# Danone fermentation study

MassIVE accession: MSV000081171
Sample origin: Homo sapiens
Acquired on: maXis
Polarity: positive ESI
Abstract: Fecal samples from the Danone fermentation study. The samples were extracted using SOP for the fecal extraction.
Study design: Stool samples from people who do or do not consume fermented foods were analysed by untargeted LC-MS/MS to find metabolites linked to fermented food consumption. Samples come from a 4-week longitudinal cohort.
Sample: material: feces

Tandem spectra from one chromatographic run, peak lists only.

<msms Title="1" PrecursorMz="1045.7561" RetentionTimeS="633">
<mz_values>87.0441 99.0791 117.0905 157.1050 175.1321 200.1221 258.1694 313.1984 389.2546 505.3413 563.3792 564.3805 619.4228 621.4272 679.4636 680.4659 705.4431 737.5012 738.4988 765.5066 795.5439 823.5304 853.5854 854.5894 911.6287 912.6628 969.6860 970.6766 1023.7094 1024.1929 1024.7000 1043.2897 1043.7711 1044.2288 1045.7556</mz_values>
<intensity_values>19 12 15 10 16 9 9 16 9 24 15 8 10 22 29 17 9 30 17 9 22 12 21 16 20 14 9 9 10 16 8 10 10 34 100</intensity_values>
</msms>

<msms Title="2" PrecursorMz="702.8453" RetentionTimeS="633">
<mz_values>81.0304 87.0444 99.0806 117.0921 175.1340 186.1251 215.1483 233.1768 244.1667 247.8320 267.1801 305.8722 306.2072 325.2226 365.1370 380.2474 389.2531 438.2877 438.7918 447.2935 467.3119 467.8116 496.3366 505.3329 525.3488 554.3764 563.3738 621.4180 679.4650 680.4597 699.4844 699.9830</mz_values>
<intensity_values>39 51 60 75 63 49 60 40 45 55 56 63 52 48 64 53 88 60 58 77 79 81 77 68 43 47 75 100 75 43 56 50</intensity_values>
</msms>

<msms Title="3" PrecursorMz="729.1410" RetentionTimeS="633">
<mz_values>87.0430 244.1712 248.8411 301.2863 335.2170 338.1136 447.3038 685.4395 686.3638 686.4396 687.4461 705.8026 706.1522 706.3854 706.4863 706.6278 706.8180 707.1558 707.4079 707.4752 707.8405 725.1494 725.4139 725.4932 725.5944 725.8297 726.0015 726.1569 726.4953 726.6730 726.8219 727.4776</mz_values>
<intensity_values>5 5 5 5 7 6 5 74 6 31 12 12 71 6 100 5 39 44 5 7 7 9 7 31 7 22 7 14 6 6 8 64</intensity_values>
</msms>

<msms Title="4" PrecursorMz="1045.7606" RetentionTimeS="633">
<mz_values>87.0436 99.0783 117.0903 157.1022 157.1213 166.1064 175.1275 389.2566 447.2930 487.3266 505.3359 563.3730 564.3802 621.4165 679.4567 737.5132 738.5165 795.5462 796.5641 853.5740 911.5822 911.6237 912.6234 968.2021 969.6534 970.6745 1023.6906 1028.7229 1042.2468 1042.6930 1043.2570 1043.7653 1044.2435 1045.7506</mz_values>
<intensity_values>22 7 8 10 11 7 8 7 15 8 11 25 8 13 22 18 10 15 11 14 8 11 11 7 16 8 13 7 8 7 16 9 21 100</intensity_values>
</msms>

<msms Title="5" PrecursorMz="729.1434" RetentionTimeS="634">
<mz_values>81.0313 87.0448 333.2032 334.2054 335.2275 337.1002 376.2499 387.2350 512.3589 676.2118 685.4340 686.4403 687.4412 705.8041 706.1496 706.4870 706.8198 707.1547 707.4825 708.2615 713.8022 721.9880 725.1564 725.4977 725.5967 725.8243 725.9998 726.1520 726.4849 727.4206 727.4763</mz_values>
<intensity_values>4 7 5 4 8 5 4 5 4 3 78 42 20 10 83 100 49 27 16 4 4 4 12 34 4 16 4 7 6 8 40</intensity_values>
</msms>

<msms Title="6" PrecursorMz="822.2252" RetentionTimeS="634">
<mz_values>87.0450 117.0902 159.1364 337.1091 338.1163 371.2254 387.2819 429.3055 493.6565 503.3695 540.8465 574.3888 670.3955 685.4492 706.1513 706.5002 706.8050 769.8956 785.5193 802.8802 802.9651 803.2141 803.5543 803.9041 806.5527 818.2764 818.5663 819.6581 819.8981 820.2417 820.5722 822.2276</mz_values>
<intensity_values>14 7 6 7 12 5 6 6 5 6 7 6 6 6 8 6 7 9 7 16 7 27 32 8 7 9 8 7 20 44 44 100</intensity_values>
</msms>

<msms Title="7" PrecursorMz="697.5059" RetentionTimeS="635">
<mz_values>81.0310 87.0454 99.0799 101.0960 117.0899 157.1254 175.1325 186.1250 215.1429 233.1745 244.1659 247.8316 248.1633 267.1802 273.1876 305.8724 313.1978 325.2195 331.2083 351.2349 380.2467 381.2531 389.2536 409.2708 438.2885 447.2911 467.3149 467.8065 496.3336 505.3302 525.3611 525.8492 583.8981 621.4119 679.4606 695.2375</mz_values>
<intensity_values>46 27 40 30 62 20 23 34 24 46 44 23 26 21 38 27 21 24 24 31 46 36 30 100 45 34 56 56 74 29 29 27 25 38 38 23</intensity_values>
</msms>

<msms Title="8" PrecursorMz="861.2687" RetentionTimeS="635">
<mz_values>117.0901 443.3318 447.2992 497.3483 554.3729 555.3773 559.5291 612.3483 679.4388 699.4724 706.1552 706.8077 707.1381 713.4256 786.0286 795.5657 802.8826 803.2218 803.5574 803.6069 803.8696 804.2208 806.5599 817.5416 856.9349 857.5918 857.6583 857.7097 858.1607 858.5728 858.6211 858.8872 859.2717 859.6111 859.7389 861.2632</mz_values>
<intensity_values>7 6 5 6 10 8 7 6 5 5 6 12 6 9 5 9 8 14 11 5 7 9 5 5 5 12 9 5 5 6 5 6 15 24 7 100</intensity_values>
</msms>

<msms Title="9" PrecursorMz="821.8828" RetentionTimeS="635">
<mz_values>87.0439 88.0513 90.9754 200.1186 261.1727 275.8556 337.1122 366.1542 429.2894 485.1948 685.4308 706.1553 706.4711 706.8169 785.9984 787.0527 802.8856 803.2338 803.5570 803.8887 818.0809 818.2327 818.4641 818.5692 818.6152 818.9191 819.8986 820.1249 820.2413 821.8897</mz_values>
<intensity_values>13 6 5 7 4 4 7 4 6 4 4 7 7 4 4 5 11 11 12 7 4 4 4 7 5 13 18 4 37 100</intensity_values>
</msms>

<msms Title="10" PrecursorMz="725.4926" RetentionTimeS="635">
<mz_values>87.0445 166.1337 337.1003 365.1367 398.7733 633.1062 663.4512 683.7704 685.4393 686.4441 687.4362 704.4567 705.4739 706.1523 706.4873 706.6906 706.8157 707.1436 722.5129 723.1622 723.4871 723.5963 723.8510 725.4915</mz_values>
<intensity_values>11 7 7 8 6 8 8 6 100 49 8 11 8 66 87 9 46 19 7 24 15 8 21 88</intensity_values>
</msms>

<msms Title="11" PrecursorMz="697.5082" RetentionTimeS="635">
<mz_values>87.0438 99.0810 101.0959 117.0921 157.1052 157.1223 175.1345 186.1258 215.1426 233.1738 247.8283 267.1782 273.1926 331.2152 351.2301 380.2491 380.7623 389.2505 400.2643 409.2644 409.7722 438.2904 438.7970 447.2889 448.2952 467.3113 467.8118 496.3316 496.8310 497.3316 505.3342 525.3517 563.3764 621.4152 679.4586 695.9734</mz_values>
<intensity_values>41 40 49 39 38 77 44 47 45 57 47 46 45 33 33 54 39 81 32 69 34 83 44 80 34 100 41 45 29 31 52 66 41 43 56 46</intensity_values>
</msms>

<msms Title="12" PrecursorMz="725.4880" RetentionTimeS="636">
<mz_values>87.0423 115.0756 117.0901 203.1229 397.4054 403.2874 503.3220 685.3796 685.4374 686.4339 687.4415 705.4702 706.0588 706.1454 706.4840 706.8220 707.1396 707.4856 716.4594 718.8961 722.4828 722.5009 723.1754 723.5029 723.8474 725.4933</mz_values>
<intensity_values>23 9 7 9 6 6 7 17 77 47 10 8 8 74 99 32 15 10 6 7 6 7 8 18 14 100</intensity_values>
</msms>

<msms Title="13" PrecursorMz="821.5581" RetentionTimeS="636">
<mz_values>87.0434 117.0928 206.1391 280.1779 295.8513 345.7371 545.3851 567.3719 686.4468 706.1541 706.4709 706.8046 778.9871 802.8810 803.2211 806.2122 817.6627 818.1125 818.6005 818.9182 819.0635 819.5988 819.7019 819.8421 819.9047 819.9985 821.5544</mz_values>
<intensity_values>28 6 6 8 5 6 6 5 10 11 10 11 6 19 16 5 7 6 14 6 5 8 5 5 29 5 100</intensity_values>
</msms>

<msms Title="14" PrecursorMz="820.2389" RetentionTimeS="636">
<mz_values>81.0338 87.0448 117.0916 203.1245 227.8073 244.9876 341.1837 415.2854 619.3868 642.4495 706.4850 706.8101 765.6127 790.8862 800.0784 802.8762 803.2293 803.5592 816.0347 816.0717 816.5563 816.6041 816.6591 816.7025 816.9555 817.0848 817.2354 817.5422 817.6900 818.5616 820.2383</mz_values>
<intensity_values>17 19 17 14 14 14 13 13 16 14 26 33 14 14 15 24 33 14 22 33 32 25 21 26 14 21 14 16 26 19 100</intensity_values>
</msms>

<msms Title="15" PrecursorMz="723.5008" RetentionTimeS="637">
<mz_values>81.0310 87.0448 117.0923 224.2098 233.1739 365.1391 487.3174 602.8842 619.3989 663.4624 684.0765 685.4316 686.4364 706.1517 706.4908 707.1487 718.1932 720.4789 720.8060 721.5024 721.6255 723.4944</mz_values>
<intensity_values>27 21 14 15 14 26 14 15 15 18 14 100 53 65 80 21 16 17 24 20 43 38</intensity_values>
</msms>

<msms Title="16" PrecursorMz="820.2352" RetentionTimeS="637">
<mz_values>81.0309 87.0440 115.0755 117.0909 155.1119 200.1239 337.1119 487.3484 509.8049 682.5007 706.1592 706.4865 706.8225 707.1851 728.6517 766.5128 775.5033 792.3194 802.8885 803.2260 816.5659 816.6738 817.0616 817.2316 817.2872 817.5263 817.6832 818.2645 818.6288 820.2357</mz_values>
<intensity_values>36 45 27 24 22 71 32 34 25 21 24 23 23 24 21 23 21 21 31 27 49 25 46 29 30 39 26 31 52 100</intensity_values>
</msms>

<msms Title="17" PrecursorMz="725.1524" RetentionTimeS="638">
<mz_values>81.0320 87.0432 157.1237 197.1154 200.1257 227.8111 229.1430 233.1762 255.1590 258.1593 295.8476 337.1077 495.3291 561.3624 685.4377 686.3682 686.4370 687.4439 706.1487 706.2763 706.4868 706.8204 707.1522 721.4927 723.0178 723.1618 723.5017 723.5897 725.1553</mz_values>
<intensity_values>3 5 4 3 3 3 3 4 5 4 3 4 3 3 39 3 16 6 40 3 42 26 5 4 5 10 15 6 100</intensity_values>
</msms>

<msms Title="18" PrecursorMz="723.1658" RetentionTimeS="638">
<mz_values>81.0253 87.0452 115.0732 117.0874 203.1255 229.1442 233.1705 305.2000 417.2543 685.4361 686.4449 687.4300 706.1498 719.5259 719.8680 720.0031 720.1182 720.6076 720.6362 720.8000 721.1248 721.4825 721.6019</mz_values>
<intensity_values>15 50 16 16 18 23 20 25 24 100 63 16 45 17 18 18 23 20 20 18 25 45 24</intensity_values>
</msms>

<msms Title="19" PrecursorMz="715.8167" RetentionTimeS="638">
<mz_values>87.0439 175.1375 247.8286 289.0965 337.1081 375.2464 379.2430 380.7703 400.9119 403.2409 405.2726 431.3362 454.3421 496.8401 524.3513 669.5237 681.2103 699.1732 708.1595 711.8243 712.1241 712.4757 712.5974 713.8192 714.1664 715.8220</mz_values>
<intensity_values>46 14 11 11 15 15 14 16 10 11 10 12 10 11 16 10 12 10 10 16 20 37 16 24 17 100</intensity_values>
</msms>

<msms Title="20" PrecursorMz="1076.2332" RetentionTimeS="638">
<mz_values>81.0319 87.0423 162.9981 200.1230 249.0452 515.3312 533.3338 582.4267 649.4119 679.4727 689.4921 706.8258 707.1339 803.5132 804.2402 845.0667 861.9283 990.1704 997.6547 1015.4293 1024.7146 1047.1730 1047.7292 1048.2250 1048.6703 1048.7252 1049.1099 1053.7161 1073.2570 1073.5598 1073.6591 1073.7628 1074.2383 1074.5184 1074.6022 1076.2314</mz_values>
<intensity_values>4 7 4 5 5 6 6 7 4 7 4 4 5 5 4 4 4 4 4 4 5 8 24 6 4 9 4 6 17 5 8 20 14 4 6 100</intensity_values>
</msms>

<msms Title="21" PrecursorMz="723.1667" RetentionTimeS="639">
<mz_values>81.0309 87.0452 101.0953 117.0923 200.1254 203.1303 229.1417 247.1558 255.1545 287.1787 341.2035 503.3249 510.3200 685.4349 686.4499 706.1613 706.4846 720.0073 720.4751 721.4873 721.5920 721.6386 723.1649</mz_values>
<intensity_values>33 36 15 20 21 30 17 13 16 14 14 16 18 100 42 52 13 20 39 28 17 23 62</intensity_values>
</msms>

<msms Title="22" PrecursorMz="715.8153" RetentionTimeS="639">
<mz_values>81.0297 175.1321 215.1467 229.1473 289.1005 329.1913 409.2745 436.2289 436.7823 478.8394 509.8955 524.3478 533.3405 553.8627 563.3574 583.4061 621.4293 637.9472 694.1792 698.4555 700.4844 712.4776 712.9544 714.1624 715.8147</mz_values>
<intensity_values>8 11 23 15 8 11 10 8 10 9 9 10 14 13 10 9 10 9 10 9 16 22 10 28 100</intensity_values>
</msms>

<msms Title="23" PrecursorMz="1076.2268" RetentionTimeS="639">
<mz_values>83.0691 87.0405 119.0841 243.9377 338.1081 476.2872 538.3492 654.4387 690.9636 713.0438 799.5313 811.9980 818.8906 822.2359 891.2426 915.1341 937.7212 939.6318 943.3863 1027.5853 1027.7537 1032.4995 1040.8877 1047.7131 1048.2246 1048.7435 1052.7438 1053.2268 1053.7186 1072.1277 1073.2438 1073.6688 1073.7493 1074.2610 1074.6754 1076.2303</mz_values>
<intensity_values>3 6 4 3 4 3 3 3 5 4 4 4 3 5 3 3 4 4 3 4 3 4 6 10 14 4 6 5 5 3 15 4 23 24 3 100</intensity_values>
</msms>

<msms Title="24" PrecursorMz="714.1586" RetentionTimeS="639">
<mz_values>87.0443 117.0900 153.1411 187.1119 200.1217 224.1643 279.1801 295.8603 357.9081 371.2626 379.0268 471.3338 495.3225 496.8395 505.3295 603.4066 625.3380 639.2906 645.5480 649.4270 695.6307 708.9834 710.8135 711.1353 711.4118 711.4926 711.8135 712.1522 712.4800 712.5938</mz_values>
<intensity_values>67 40 20 19 37 21 24 28 21 22 23 22 19 22 26 22 19 21 21 20 19 21 79 21 34 100 44 20 48 19</intensity_values>
</msms>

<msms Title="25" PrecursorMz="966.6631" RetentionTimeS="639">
<mz_values>100.0797 101.0698 157.1199 158.1049 301.1701 312.1873 357.1848 559.5198 640.9127 729.6285 822.2328 822.8837 878.4825 914.6525 917.2936 921.6201 922.1216 925.6118 926.9797 941.3817 945.1720 961.1564 962.1276 962.1743 962.6642 962.9196 962.9662 963.1892 963.3345 963.6338 963.6788 964.1903 964.6860 965.0490 966.6741</mz_values>
<intensity_values>12 13 13 18 12 15 15 17 12 12 17 14 13 22 11 18 12 12 15 14 15 16 14 26 21 15 17 100 17 15 48 42 25 16 80</intensity_values>
</msms>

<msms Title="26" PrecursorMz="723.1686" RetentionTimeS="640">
<mz_values>87.0449 99.0836 117.0908 175.1322 258.1607 325.2223 353.9036 363.9161 554.3604 663.4344 685.4426 686.4308 706.1548 718.8485 720.1199 720.5011 720.6120 721.5054 721.6338 723.1694</mz_values>
<intensity_values>56 19 51 13 13 17 13 13 16 12 86 35 37 13 14 21 19 39 27 100</intensity_values>
</msms>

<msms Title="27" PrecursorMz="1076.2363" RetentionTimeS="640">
<mz_values>87.0429 145.0857 157.1179 168.0766 203.1316 206.1367 341.1886 441.3124 460.9771 499.3438 502.9231 650.4194 706.1617 717.0263 771.0201 816.0414 900.3598 959.6617 990.1811 1047.7244 1047.7839 1048.2355 1048.4977 1049.2301 1052.7175 1053.7427 1059.4723 1067.5763 1069.0085 1069.8326 1072.7854 1073.2538 1073.7455 1073.8522 1074.2599 1076.2340</mz_values>
<intensity_values>11 5 2 3 4 2 3 2 3 3 2 2 2 3 2 2 2 3 3 8 6 9 3 2 4 3 2 2 4 3 3 19 23 3 11 100</intensity_values>
</msms>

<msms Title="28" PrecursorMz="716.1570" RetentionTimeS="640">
<mz_values>158.9645 175.1329 186.1216 233.0756 278.1855 295.8622 302.2107 337.1143 343.8944 368.2727 379.2400 379.9889 380.2454 437.2823 445.3148 447.2965 495.3224 539.3484 554.8676 555.8860 563.3862 626.4427 672.9823 679.4633 690.8176 712.4778 713.2298 713.4875 713.5637 713.7775 713.8491 714.1583 714.5096 716.1576</mz_values>
<intensity_values>18 26 21 17 17 32 20 23 19 20 21 20 25 45 19 17 20 18 23 17 30 19 22 19 20 24 25 21 27 19 23 30 47 100</intensity_values>
</msms>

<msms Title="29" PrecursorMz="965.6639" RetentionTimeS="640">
<mz_values>87.0469 88.0494 337.1111 495.0072 628.0620 654.9918 656.4029 679.4725 706.1468 706.4916 707.1713 720.6832 803.5510 805.8555 808.5578 822.8951 839.5885 841.0483 842.5684 900.6167 921.6307 931.1334 943.1700 943.6515 945.1727 953.6625 961.2258 961.6818 961.7399 962.1511 962.2305 962.5071 962.6738 963.6364 963.6884 965.6600</mz_values>
<intensity_values>9 10 8 10 8 9 10 8 20 11 11 11 8 8 10 11 8 11 9 11 12 8 12 8 11 12 9 16 8 9 10 8 11 9 32 100</intensity_values>
</msms>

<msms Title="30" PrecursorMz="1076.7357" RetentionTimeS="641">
<mz_values>81.0348 87.0432 88.0486 99.0791 200.1247 226.9587 284.1565 285.0106 359.2090 371.2180 554.2532 560.5508 563.3858 705.8600 706.1487 707.1484 766.6313 1047.7065 1047.7460 1048.2196 1048.6523 1048.7501 1052.7290 1053.2249 1053.7301 1054.2361 1069.6925 1072.7738 1073.2189 1073.6288 1073.6619 1073.7731 1074.1469 1074.2649 1074.7543 1076.7380</mz_values>
<intensity_values>6 8 4 4 4 4 4 4 4 4 4 4 5 4 5 4 4 6 7 8 5 4 9 16 4 4 4 4 20 4 5 22 4 17 12 100</intensity_values>
</msms>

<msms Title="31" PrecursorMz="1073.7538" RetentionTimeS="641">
<mz_values>87.0464 149.0118 157.1194 209.1172 255.1021 287.1836 313.1928 337.1039 343.1876 377.2569 405.2502 429.2889 471.3177 563.4001 571.4294 706.5047 724.5003 776.6455 804.8732 930.9833 931.5276 937.6893 988.0593 997.6750 1006.9799 1046.6970 1047.7346 1048.2462 1052.4819 1052.7263 1053.1991 1053.7257 1054.7208 1064.5773 1071.2706 1073.7461</mz_values>
<intensity_values>57 15 22 16 15 18 18 21 20 17 18 21 19 17 22 18 17 19 17 16 15 24 17 18 15 15 23 15 15 17 25 27 31 15 32 100</intensity_values>
</msms>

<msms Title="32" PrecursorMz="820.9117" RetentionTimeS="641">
<mz_values>87.0436 99.0841 200.1254 216.9167 291.0706 533.3366 554.8761 568.8652 706.1557 706.4760 725.5055 786.5397 798.5591 802.2150 802.8962 803.2041 806.8912 813.2603 816.5719 816.6840 817.0742 817.5346 818.0554 818.1050 818.5902 818.9194 819.2571 820.9073</mz_values>
<intensity_values>62 49 28 26 26 30 26 33 76 37 43 41 28 40 45 42 31 32 39 26 34 36 30 34 100 58 30 74</intensity_values>
</msms>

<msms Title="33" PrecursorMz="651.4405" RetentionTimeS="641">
<mz_values>337.0261 337.1063 338.1105 339.1073 648.0914 648.4431 649.4052 651.4423</mz_values>
<intensity_values>3 100 16 4 4 10 5 16</intensity_values>
</msms>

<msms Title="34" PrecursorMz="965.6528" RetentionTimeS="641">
<mz_values>143.0055 157.1278 177.1041 184.8898 197.1175 231.0650 277.0499 353.2324 375.2075 400.2520 433.9438 554.3514 706.4901 706.8522 713.0256 758.6143 766.8211 802.9097 821.8992 913.3842 931.1218 931.6146 931.6556 943.1651 943.6854 945.1315 961.1476 961.5725 961.6469 962.2054 962.6619 962.7377 962.9212 963.1825 963.6865 965.6522</mz_values>
<intensity_values>7 8 12 7 12 10 7 8 7 7 9 8 20 7 7 7 8 11 8 8 13 12 9 7 11 7 10 8 18 7 19 10 10 31 44 100</intensity_values>
</msms>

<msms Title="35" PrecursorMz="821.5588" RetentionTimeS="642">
<mz_values>87.0434 115.0766 117.0902 173.1129 200.1147 203.1293 233.1761 258.1671 287.1946 295.8536 466.3070 550.4298 696.3345 708.4547 750.0370 751.4102 802.8937 803.2275 803.8965 806.2348 818.2560 818.5882 818.9053 818.9580 819.0499 819.1940 819.2626 819.9032 821.5565</mz_values>
<intensity_values>17 8 8 7 8 7 7 7 7 6 6 6 7 6 7 7 11 18 15 7 7 11 12 9 7 7 17 46 100</intensity_values>
</msms>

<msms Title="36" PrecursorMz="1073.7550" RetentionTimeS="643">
<mz_values>81.0311 87.0459 157.1429 158.9628 203.1287 204.9897 233.1741 261.1580 331.2027 357.1893 399.2343 429.2904 471.3453 642.9299 791.5071 802.8989 921.2623 989.9773 994.6118 997.6600 1004.0391 1027.2931 1052.7343 1053.2329 1053.5986 1053.7240 1055.9451 1068.4072 1068.9933 1069.1024 1070.6012 1071.2534 1071.7766 1073.7483</mz_values>
<intensity_values>26 68 14 14 32 13 18 14 14 12 14 31 19 13 18 14 12 17 13 27 16 14 35 24 15 13 13 18 15 20 14 17 33 100</intensity_values>
</msms>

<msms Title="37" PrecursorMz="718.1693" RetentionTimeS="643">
<mz_values>81.0317 87.0452 117.0915 157.1211 175.1327 186.1257 198.1239 233.1783 261.1690 267.1788 276.2498 337.1005 353.8958 372.2445 389.2494 409.2581 429.2743 447.3101 494.3136 548.9744 564.3735 610.4142 611.3969 679.4554 714.8486 715.4834 715.8149 716.1497 716.4005 716.4782</mz_values>
<intensity_values>11 19 23 7 9 11 10 9 9 9 7 11 7 12 9 14 8 7 7 7 10 9 7 7 8 90 100 89 8 40</intensity_values>
</msms>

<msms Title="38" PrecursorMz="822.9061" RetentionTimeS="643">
<mz_values>87.0447 182.1328 203.1414 261.1729 377.3124 539.3425 563.3891 603.4291 706.1576 755.5100 800.0317 802.8933 803.2443 803.5509 803.9000 806.5565 819.2475 819.6023 819.9072 820.2379 820.5765 820.6523 820.9026 821.0482 821.2305 822.9142</mz_values>
<intensity_values>38 12 11 11 16 10 12 11 21 11 12 30 21 14 17 11 11 28 68 68 76 11 41 26 23 100</intensity_values>
</msms>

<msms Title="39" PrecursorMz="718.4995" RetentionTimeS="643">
<mz_values>81.0332 87.0452 115.0745 157.1252 186.1286 224.1778 267.1818 305.8775 325.2091 331.2032 337.1066 342.2264 387.2304 408.2661 409.2857 417.2415 437.2745 447.2879 466.3067 466.8092 467.8112 487.3228 495.8206 496.3379 505.3415 533.3420 603.4078 621.4249 715.4858 715.8214 716.1550 716.4937</mz_values>
<intensity_values>12 15 21 12 18 15 18 17 14 13 13 14 16 20 12 13 13 35 15 15 15 14 15 16 14 13 13 23 79 68 100 47</intensity_values>
</msms>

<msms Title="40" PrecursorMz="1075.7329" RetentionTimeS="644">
<mz_values>87.0444 99.0777 102.0984 117.0894 145.0829 157.1199 228.0492 229.0127 230.1515 233.1761 503.3094 555.0020 563.3752 680.4694 705.4485 706.1529 725.1433 735.4901 737.5140 795.5452 811.1914 911.6306 955.8834 969.6756 989.6710 1023.7230 1030.7345 1052.7288 1053.2050 1053.4780 1064.6587 1073.2145 1073.6836 1073.7592 1074.0636 1075.7316</mz_values>
<intensity_values>14 4 3 3 3 3 3 3 3 4 3 3 3 3 2 3 3 3 3 2 3 3 3 3 4 3 3 3 7 3 2 12 3 22 3 100</intensity_values>
</msms>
